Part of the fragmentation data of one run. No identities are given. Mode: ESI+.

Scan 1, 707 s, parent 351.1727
349.1845 100
291.1612 54
307.1624 37
177.0938 34
137.0596 30
163.1129 30
273.1024 30
225.0934 30
263.1658 28
292.1657 28
289.1728 27
195.0591 26
123.0413 25
195.0924 24
281.1221 24
209.0730 23
265.1315 23
222.1172 23
185.1126 22
221.1216 21
118.9723 20
165.0940 18
193.0821 18
275.1572 18
311.1765 18
259.1133 17
235.1256 16
251.1214 16
292.1113 15
238.1475 13
294.1149 13
237.1013 12
287.1996 10
253.1314 10
293.1702 9
331.1884 8

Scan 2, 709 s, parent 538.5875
538.5877 100
536.5715 73
536.3499 14
492.5495 14
495.2656 13
283.3168 11
535.4050 11
149.0961 11
258.2711 11
520.5898 11
335.2402 10
167.0611 10
397.8064 10
268.2462 10
282.3194 10
337.1989 10
431.2472 10
492.3419 10
303.2331 9
325.1560 9
473.3941 9
249.1507 9
535.3485 9
189.1063 9
200.1171 9
226.9473 9
255.0983 9
289.1760 9
110.1042 9
123.0370 9
451.1880 9
469.3561 9
286.2990 8
127.1087 8
134.0218 8
237.1409 8

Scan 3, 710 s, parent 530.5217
530.5263 100
527.4470 39
226.9466 32
528.5542 27
527.4012 27
329.1900 19
527.2802 18
527.8242 17
122.0601 17
375.3196 17
527.4133 17
527.3152 16
226.1139 16
275.1667 16
445.2995 16
290.1981 16
303.0477 16
469.3275 16
471.3025 16
123.0406 15
264.2725 15
277.1778 14
325.1507 14
528.3105 14
249.1068 14
432.2836 14
445.3516 14
469.3976 14
134.9989 14
231.9271 14
235.1254 13
459.3442 13
507.2505 13

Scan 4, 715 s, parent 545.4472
543.5133 100
543.4156 56
543.3336 37
528.4363 30
333.2076 30
459.3756 29
291.1375 27
307.1475 27
203.0748 27
543.3015 26
375.6816 25
123.0388 24
261.1031 24
445.3514 24
431.3958 23
445.2380 23
543.3197 23
213.1290 23
286.3324 22
350.2121 22
378.2437 22
479.3173 22
527.3917 22
97.0605 21
193.0820 21
333.2660 21
487.3923 21
189.0862 20
231.1737 20
257.1360 20
296.1141 20
331.1694 20
415.1969 20
475.4426 20
263.1971 20
308.1879 20

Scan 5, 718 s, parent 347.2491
331.1879 100
345.1656 89
287.1502 69
123.0796 68
121.0982 64
171.1139 63
158.9580 59
163.0746 58
311.1199 56
205.1600 55
283.1559 54
137.0967 52
159.1111 52
273.1054 52
123.0354 51
185.8361 51
193.0791 51
275.1551 50
347.2470 49
231.0807 48
158.9806 45
233.1062 45
237.0703 45
191.0655 44
331.1372 44
303.1879 40
345.0469 40
303.1497 39
289.1284 37
209.0755 35
242.0980 35
232.1894 32
166.0516 31
137.1317 11
211.2685 11
259.0777 9

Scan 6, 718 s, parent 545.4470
543.4312 100
543.4960 92
543.3168 72
542.4098 64
223.0850 50
545.4546 50
459.4011 43
543.3494 40
205.1173 40
485.3431 40
205.0688 38
445.2534 38
135.0791 37
277.1495 37
205.0489 37
257.1331 37
147.0978 36
358.2249 36
376.2723 36
176.0357 35
528.4257 35
281.0598 35
433.2788 34
487.2497 34
524.3287 34
123.0369 33
138.0585 33
275.1221 33
301.1639 33
365.2468 33
475.3859 33
486.3538 33
542.4881 33
149.0839 32
305.1481 32
435.3195 32

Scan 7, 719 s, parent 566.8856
226.9490 100
158.9632 40
563.3682 23
564.3466 21
227.9532 18
564.3809 17
565.3627 16
319.1871 15
159.9637 15
197.0295 12
283.8771 12
160.9672 11
434.2540 11
165.0865 10
451.2015 10
280.1570 10
300.8953 10
425.3373 10
254.2952 9
342.2253 9
563.9402 9
564.3115 9
123.0380 9
159.1165 9
153.0520 9
225.1534 9
292.1763 9
376.1999 9
415.3846 9
424.9146 9
204.1441 9
265.1005 9
393.2117 9
138.0542 8
195.1371 8
199.0916 8

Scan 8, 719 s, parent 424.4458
172.1680 100
424.4495 92
154.1556 42
233.2405 27
422.2081 26
291.1531 24
119.0853 24
194.9259 23
296.3141 23
193.1487 23
130.1563 22
185.1074 22
253.1364 22
422.3174 22
422.2323 21
385.1782 21
179.0647 20
194.0876 20
311.1716 20
124.0844 20
195.0982 20
177.1576 19
237.1169 19
357.1417 19
132.9872 19
173.1722 19
196.2090 19
312.3401 19
335.1814 19
382.1335 19
179.1500 19
235.1228 19
295.1418 19
301.1301 19
309.1543 19
153.1259 18

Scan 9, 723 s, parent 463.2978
463.2975 100
461.2747 44
165.0864 14
461.3544 13
461.2057 12
443.3343 11
361.1360 9
435.2291 9
277.1041 9
338.1650 9
416.3693 9
177.0886 8
257.1054 8
220.1344 8
237.1070 8
377.2583 8
137.1273 8
389.2334 8
403.2596 8
460.3282 8
215.0962 8
221.1070 8
390.2650 8
249.1825 8
259.1295 8
278.1815 8
333.1548 8
404.2973 8
405.2170 8
407.0099 8
191.0219 7
377.2910 7
108.0879 7
163.0673 7
233.1055 7
247.1258 7

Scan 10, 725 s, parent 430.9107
226.9502 100
158.9628 90
429.3265 35
429.2663 21
311.2906 15
227.9528 13
373.3142 11
414.3730 10
131.9592 9
363.2134 9
289.1745 9
314.2298 8
398.2061 8
123.0915 8
127.0736 8
249.1084 8
235.1331 8
333.2254 8
361.2247 8
375.1755 8
387.2843 8
153.0897 8
137.0697 7
363.2969 7
428.2514 7
347.2600 7
221.1140 7
229.0567 7
231.1035 7
289.2083 7
295.1190 7
341.8440 7
365.2342 7
385.1096 7
261.1468 7
375.3258 7

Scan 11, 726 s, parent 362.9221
158.9622 100
361.2693 86
361.2307 29
226.9500 23
297.1321 14
271.1510 14
193.0821 13
89.0278 10
249.1969 9
249.1749 9
275.1642 9
272.9862 9
295.1119 9
125.1050 9
264.1956 9
277.1686 9
301.2037 9
307.1439 9
209.1293 9
334.3170 9
361.3654 8
123.0445 8
214.1326 8
225.1221 8
161.0188 8
163.1142 8
293.1856 8
345.1931 8
261.1763 8
161.0718 8
192.0783 8
230.0402 8
256.1730 8
288.1606 8
291.1619 8
303.2323 8

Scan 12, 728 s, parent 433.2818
158.9625 100
431.2599 52
90.9769 30
371.2579 27
431.3515 26
287.0297 26
373.2344 26
206.9475 25
319.1855 24
123.0456 23
165.0926 23
227.9541 23
107.0853 22
291.2296 21
431.3065 21
329.2462 21
147.0025 20
376.2293 20
165.0440 20
101.0577 20
179.0632 20
273.1834 20
277.1001 20
230.9315 19
344.2148 19
345.1793 19
415.2920 19
265.1086 19
275.1608 19
304.1929 19
357.1777 19
238.1093 18
365.1283 18
375.2493 18
164.0815 18
222.8640 18

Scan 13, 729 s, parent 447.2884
447.2922 100
445.3623 28
445.2784 25
109.0987 12
444.3569 10
220.2007 7
239.0930 7
217.1310 7
242.0381 7
123.0434 6
292.1541 6
331.1436 6
122.1088 6
445.7654 6
321.1941 6
355.2242 6
371.2255 6
388.2999 6
436.9400 6
179.1057 6
221.0722 6
235.1247 6
271.1377 6
319.1854 6
399.1763 6
175.0403 6
177.0923 6
291.2091 6
370.2192 6
377.2602 6
387.1986 6
391.2076 6
123.0806 6
137.0559 6
148.9175 6
191.0588 6

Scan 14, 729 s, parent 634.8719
226.9491 100
158.9635 20
227.9502 12
430.9187 9
632.4822 8
362.9266 8
430.9902 8
632.3375 7
632.5565 7
294.9325 7
361.1987 7
121.1057 7
176.0160 7
170.8551 7
419.3108 7
229.0901 6
633.3076 6
195.0938 6
575.4206 6
205.0762 6
375.2376 6
616.0859 6
306.2478 6
349.1434 6
496.2442 6
632.5126 6
354.1859 6
598.9067 6
292.1269 6
375.1027 6
525.4274 6
207.0562 5
246.1270 5
307.1837 5
498.8947 5
563.3924 5

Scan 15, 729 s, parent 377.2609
375.2336 100
237.1060 46
107.0523 41
318.1728 37
122.0670 36
249.1177 36
123.0806 35
239.8384 35
214.9953 34
203.1001 34
219.1388 33
175.0351 32
319.2003 32
223.0928 31
319.1478 31
121.0992 30
291.1208 30
265.1117 29
320.1918 29
235.1242 28
248.1044 28
360.2914 28
106.9515 27
121.0554 27
179.0698 27
289.1782 27
231.1003 27
243.0455 27
263.1528 27
289.1342 27
297.1833 27
317.1370 27
317.2086 27
322.1901 27
169.0388 26
194.0832 26

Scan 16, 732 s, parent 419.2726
419.2721 100
417.2531 25
205.1175 16
189.0861 15
417.2946 14
261.1741 13
139.0755 12
123.0364 11
373.2788 11
273.1399 11
350.2388 11
157.0642 11
193.0778 11
237.1042 11
417.1440 10
305.2363 10
261.1508 10
333.1866 10
249.1351 10
359.1823 10
417.2245 10
280.1632 10
359.2271 10
391.2126 10
324.1628 9
417.3669 9
246.1010 9
143.0062 9
277.1796 9
299.1951 9
303.1765 9
417.3343 9
155.0627 9
333.2379 9
349.1727 9
399.3006 8

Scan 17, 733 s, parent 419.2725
419.2708 100
417.2471 41
417.2915 31
288.1932 27
331.2170 27
207.1357 22
365.4084 20
375.2103 19
255.0677 19
261.1173 19
287.1164 19
293.1369 19
359.1313 19
362.2461 19
115.0758 18
249.0953 18
123.0477 18
223.8537 18
149.0895 17
156.0737 17
330.1834 17
223.1292 17
267.9410 17
320.1381 17
349.1658 17
123.0824 17
221.0426 17
321.2109 17
233.1104 16
357.2415 16
122.0930 16
146.9803 16
291.2269 16
164.0732 16
217.0461 16
245.0626 16

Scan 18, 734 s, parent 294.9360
158.9630 100
293.1409 62
90.9785 50
293.1704 35
165.0869 28
179.1025 28
248.1632 28
207.1472 27
111.1157 27
122.0358 27
233.1158 26
236.0919 24
237.1573 24
121.0988 23
277.1310 23
226.9525 23
235.1373 23
137.0555 22
160.1303 22
253.1007 21
293.2019 21
123.0383 20
235.0898 20
220.1351 20
221.1106 20
237.1020 20
159.9604 19
293.0929 19
205.1468 19
233.0861 19
177.0785 18
182.1089 18
201.8703 18
163.1440 17
149.0943 17
206.0858 16

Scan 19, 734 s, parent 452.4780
452.4830 100
254.2834 10
228.2320 7
226.2523 7
258.2802 6
230.2426 5
436.4868 5
257.2552 4
229.2278 3
437.4753 3
282.3137 3
387.2890 3
212.2291 3
195.1002 3
147.1209 3
123.0807 3
227.1033 3
193.0800 3
237.1102 2
420.2531 2
185.1446 2
163.1523 2
449.2862 2
63.9676 2
236.1347 2
259.0256 2
275.3326 2
264.1697 2
310.2352 2
138.1253 2
200.1955 2
213.0534 2
215.1175 2
290.1778 2
317.1041 2
238.1494 2

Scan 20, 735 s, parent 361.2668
158.9613 100
359.2574 72
291.1686 49
305.1728 42
305.2024 38
165.0876 38
261.1473 36
303.1508 36
314.2092 35
221.0464 34
226.9471 34
303.1971 34
180.9873 34
191.0727 34
287.1512 34
318.1411 34
337.7502 34
227.9590 32
289.1311 32
315.1873 32
135.0803 31
90.9745 30
123.0807 29
190.9847 29
319.2568 29
129.0899 28
227.0673 28
295.1182 28
315.1519 28
319.2284 28
328.1950 28
233.8656 27
247.1650 27
326.1465 27
359.1887 27
221.8491 26

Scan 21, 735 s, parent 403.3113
403.3063 100
293.1384 51
275.1180 46
347.1885 41
233.1600 39
90.1033 39
107.0112 38
255.1514 37
401.1985 37
177.1190 35
249.1780 35
233.1235 34
343.1597 34
211.1490 32
315.1484 32
313.1988 31
331.2090 31
186.1065 31
137.0556 30
153.0506 30
173.1340 30
319.1110 30
141.0505 29
214.1675 29
261.1728 29
317.1443 29
273.1506 28
335.1436 28
350.2156 28
401.3047 28
171.9966 27
195.1384 27
304.1444 27
345.2104 27
347.1421 27
383.1794 27

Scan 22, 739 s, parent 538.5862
538.5894 100
282.3109 32
286.3033 19
520.5781 16
535.3271 16
521.5771 15
536.5832 15
465.3501 15
535.3851 15
477.1714 14
497.2797 13
535.5898 13
223.0960 13
275.0950 13
251.1235 12
473.2881 11
137.1307 11
269.1425 11
349.1588 11
351.1737 11
419.2747 11
426.5233 11
158.9590 11
233.2331 11
107.0813 11
205.0765 11
270.7449 11
299.1117 11
285.2927 10
287.1218 10
511.3042 10
535.4963 10
277.0992 10
334.1752 10
345.2351 10
361.2824 10

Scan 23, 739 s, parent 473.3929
473.3995 100
471.3434 78
172.1130 72
471.3793 60
108.0515 52
345.2482 51
387.3232 51
471.2973 51
417.2923 50
128.1442 46
235.0848 46
303.1527 46
317.2025 46
205.1107 44
250.1499 44
287.1682 43
448.9837 43
471.2082 43
90.0316 42
107.0834 42
123.0808 42
130.1572 42
243.2009 42
341.0725 41
366.1791 41
429.2818 41
165.0537 40
283.2624 40
417.2504 40
175.0327 39
351.1513 39
407.2338 39
413.2040 39
417.3731 39
132.9858 38
277.1820 38

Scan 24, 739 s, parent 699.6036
226.9505 100
362.9279 37
697.6099 37
294.9373 22
158.9647 18
699.6023 15
697.4526 14
697.6461 13
243.9496 12
566.8879 11
696.4832 11
405.2281 10
281.1426 10
277.0892 10
430.9163 10
697.3940 10
455.3405 9
697.7339 9
401.2991 9
697.5228 9
258.9809 8
446.3811 8
125.0227 8
295.1765 8
372.1485 8
406.2223 8
475.3471 8
697.4141 8
137.1330 8
142.8671 8
237.1063 8
312.3423 8
387.3167 8
301.2117 8
527.4163 8
165.0928 7

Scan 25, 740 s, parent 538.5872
538.5860 100
181.0842 13
282.3173 12
536.5678 11
175.1002 11
286.3031 10
496.2681 10
230.9365 10
521.5828 10
124.0492 10
497.2838 9
154.0957 9
160.1100 9
306.1665 9
321.1714 9
75.9764 9
109.8542 9
249.1736 9
283.1169 9
193.0855 9
247.1607 9
463.3019 9
203.0397 8
481.3802 8
490.7861 8
95.0819 8
251.1222 8
321.2321 8
517.2544 8
535.2845 8
536.3188 8
197.0187 8
217.9991 8
298.1608 8
203.0652 8
349.1991 8

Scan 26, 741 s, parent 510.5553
508.5809 100
510.5600 41
508.3288 27
254.2828 21
464.5158 19
465.5241 16
507.3311 14
177.0837 14
267.1157 13
270.3244 11
284.2869 10
405.3221 10
277.1706 8
466.3142 8
347.2220 8
232.1298 8
478.2608 8
469.2026 8
165.0919 8
286.3309 8
371.2256 8
378.2738 8
212.1208 7
242.9235 7
274.1173 7
335.1847 7
337.1613 7
409.2343 7
487.7044 7
492.5424 7
454.5018 7
211.0872 7
153.1656 7
294.9458 7
449.2639 7
129.1503 7

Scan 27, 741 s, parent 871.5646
522.5963 100
430.9043 70
226.9491 54
379.1674 32
646.3038 32
468.0781 30
868.7046 30
523.5980 29
277.1772 26
510.9815 26
251.1411 26
339.2133 25
465.3649 25
325.0675 25
695.5659 25
158.9604 24
195.1013 24
269.1770 24
491.8096 24
537.2296 24
265.1431 24
419.3091 24
237.0989 23
361.2691 23
249.1893 23
370.0378 23
597.0987 23
668.5327 23
221.1549 22
303.2273 22
352.2353 22
665.3561 22
163.1388 22
490.4951 22
505.1941 21
538.6144 21

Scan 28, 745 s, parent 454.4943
454.4933 100
226.2470 56
254.2805 55
452.2237 54
181.0888 28
195.1338 25
175.0757 24
319.1684 24
436.4823 22
123.0390 22
389.2379 21
308.1603 21
252.9948 20
394.3006 20
177.1623 19
258.2769 19
452.2890 19
137.0547 19
381.2069 19
230.9233 18
254.8502 18
205.1514 18
259.2762 18
413.2848 18
163.0618 18
275.0823 18
361.3128 18
296.1078 17
131.9674 17
289.1486 17
309.1657 17
386.1894 17
195.0614 16
149.1324 16
198.2153 16
252.9663 16

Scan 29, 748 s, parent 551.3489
551.3523 100
492.5518 27
549.3653 23
549.2317 22
464.5013 19
549.3073 19
477.2211 17
549.4330 17
182.0954 16
492.3085 16
489.3409 15
434.2797 15
492.5409 14
215.0208 14
335.2149 14
220.0641 13
345.1889 13
405.1979 13
248.1662 13
511.2933 13
275.1596 13
291.0858 13
317.3343 13
337.1636 13
491.2668 13
344.2023 13
463.2591 13
517.3495 13
520.3300 13
134.0292 12
221.0779 12
312.8791 12
534.5515 12
548.4286 12
158.9637 12
233.1498 12

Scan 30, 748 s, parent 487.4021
487.3949 100
485.3965 88
485.3673 48
427.2377 44
158.9645 37
485.2975 37
331.1858 33
485.7943 31
418.8569 29
351.1906 29
430.3235 29
329.7132 28
402.3064 27
435.2716 27
215.1113 26
421.2480 26
461.2906 26
226.1046 25
249.1768 25
134.0338 25
351.1570 25
216.9189 24
277.1342 24
341.1590 24
431.2730 24
484.4835 24
203.0341 23
401.2159 23
419.3138 23
135.0750 23
251.1285 23
361.2313 23
383.1854 23
389.0126 23
400.2629 23
223.0979 22

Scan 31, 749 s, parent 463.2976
463.2949 100
461.2791 89
158.9661 36
461.3581 33
393.2104 29
401.3026 26
137.0543 26
460.3474 25
443.3506 24
403.2416 23
374.3380 22
448.7785 22
321.1569 21
163.0726 19
163.1311 17
404.2526 17
392.2497 17
179.1129 16
373.3391 16
250.1993 16
332.2004 16
226.9588 15
235.1383 15
251.1335 15
347.1884 15
374.3073 15
460.2799 15
107.0004 15
161.0961 15
413.1812 15
413.2541 15
265.1429 15
319.1839 15
399.1624 15
123.0359 14
165.0494 14

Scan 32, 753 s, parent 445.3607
445.3625 100
233.1125 64
443.3470 61
443.2140 52
116.1120 47
317.1726 47
121.0621 46
377.2591 46
343.2226 44
123.0397 42
239.1282 40
307.1545 40
335.1255 40
163.1092 40
106.9475 39
157.9724 39
176.0585 39
337.1873 38
425.2296 38
94.0488 37
286.2988 37
315.1922 37
331.0825 36
411.2563 36
124.0476 35
314.1989 35
188.9821 35
204.1114 35
219.0596 35
225.1073 35
242.9217 35
265.1121 35
385.1574 35
429.3314 35
156.9833 34
335.1729 34

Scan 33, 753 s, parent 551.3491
551.3519 100
492.5400 39
548.3539 39
549.3609 39
549.2993 35
486.3937 27
149.1315 27
226.9475 27
481.2523 25
263.1616 24
109.0967 24
371.2392 24
254.2837 23
510.3546 22
113.0585 22
243.0551 22
427.1443 22
394.2572 21
330.1886 21
379.2198 21
389.2345 21
394.3046 21
136.0490 20
297.1666 20
493.5504 20
221.1561 19
259.1154 19
158.9545 18
203.0068 18
227.1005 18
309.1776 18
508.5486 18
237.1032 17
255.0912 17
282.3141 17
345.1164 17

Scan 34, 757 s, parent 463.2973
463.2985 100
461.2757 43
461.3175 30
461.3609 25
123.0405 17
460.3815 16
237.1138 15
193.0770 14
293.1780 13
361.2655 13
347.2687 12
279.1259 12
461.3097 11
111.0402 11
167.8062 11
210.0995 11
66.0971 10
249.1822 10
310.1708 10
198.9680 10
243.1191 10
371.2489 10
445.3746 10
245.1904 10
239.1199 10
460.4363 10
59.9495 9
373.3649 9
460.7823 9
401.2587 9
461.1968 9
139.0737 9
223.0872 9
289.2111 9
102.1084 9
331.1962 9

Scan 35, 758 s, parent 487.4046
487.3975 100
485.3908 47
226.9478 42
429.3227 35
427.2838 29
484.2939 27
421.1451 27
419.3090 25
151.0692 25
432.3323 25
217.0732 24
401.3061 24
121.0614 24
471.3520 24
158.9637 23
277.1656 23
135.0565 22
163.0117 22
291.2215 22
401.3488 22
415.3560 22
269.1378 22
455.2700 22
249.0731 21
359.2065 21
400.2729 21
443.8382 21
485.2645 21
233.1102 21
265.1268 21
266.1422 21
289.1838 21
301.1030 21
421.2594 21
423.2594 21
484.4921 21

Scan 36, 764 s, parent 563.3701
563.3713 100
226.9494 94
561.3538 29
561.3646 27
520.5870 25
158.9619 24
560.5042 19
560.4261 16
183.0613 15
430.9152 15
305.2485 12
493.3922 11
319.2181 10
333.2826 10
401.2940 10
561.4272 10
202.9892 10
292.1333 10
307.9530 10
560.5659 10
219.1272 9
330.8389 9
493.2906 9
263.1737 9
345.2785 9
351.1317 9
124.0450 9
205.0702 9
251.1197 9
145.8991 9
265.1697 9
282.3111 9
344.2179 9
473.1872 9
501.4225 9
504.2921 9

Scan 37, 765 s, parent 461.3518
459.3396 100
461.3504 61
459.4182 42
459.2555 35
277.1756 25
459.3035 25
371.2511 24
333.1236 22
401.2679 22
138.0688 21
331.1540 21
399.2870 21
226.9568 20
294.0926 20
361.8225 20
285.1320 19
403.3136 19
335.1444 18
371.1844 18
303.2073 18
156.0715 17
123.0915 17
373.2695 17
325.1222 17
393.2079 16
123.0407 16
257.0204 16
305.0573 16
341.2443 16
305.1234 15
375.2580 15
120.9807 15
207.0960 15
291.1165 15
122.0954 15
257.1289 15

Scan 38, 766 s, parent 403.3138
401.2900 100
123.0410 86
401.2571 63
401.2165 62
219.1705 48
95.0858 47
273.2081 47
195.1349 46
265.1082 46
385.2690 46
289.2078 45
317.2246 45
291.1403 44
162.0578 42
191.1050 42
277.1078 41
277.2238 41
335.2260 41
136.0461 40
179.1009 40
303.2172 40
323.1687 40
135.0034 39
249.1833 39
345.1559 39
347.2113 39
277.1383 38
313.1957 38
343.1515 38
345.1874 38
237.1359 37
199.0074 36
255.1980 36
317.2565 36
334.2792 36
120.0825 35

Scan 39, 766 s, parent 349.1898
347.1929 100
109.0983 55
201.0905 54
249.1079 54
137.0578 53
279.9678 51
191.0940 47
162.1237 46
180.0119 44
107.0891 43
244.1412 43
290.1597 43
293.1270 43
123.1111 42
332.2191 42
122.0952 41
279.2024 41
251.1192 40
95.0878 39
164.1115 39
181.0817 39
191.0692 39
347.1391 39
151.1110 38
273.1396 38
291.1507 38
235.1326 37
188.8992 36
159.0742 35
238.1054 35
334.2028 35
171.0341 34
178.1502 34
289.1428 34
207.1014 33
123.0383 32

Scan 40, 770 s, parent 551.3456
551.3536 100
549.3459 36
548.4225 24
421.2851 22
461.2875 22
265.1340 20
482.2642 19
282.3111 19
549.4393 19
135.0027 16
205.0389 16
223.0949 16
194.0940 15
195.0947 14
420.3011 14
256.2616 14
379.1683 14
165.0565 14
201.0542 14
493.3083 14
496.3366 14
310.3081 13
514.8097 13
377.2741 13
405.2910 13
417.1732 13
423.2442 13
269.9653 13
283.0894 13
339.1482 13
253.1420 12
275.2692 12
385.8637 12
427.3200 12
447.2916 12
324.1504 12

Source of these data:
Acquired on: maXis
Setting: coral reef ARMS plate
Project: Indonesian Coral Reef ARMS
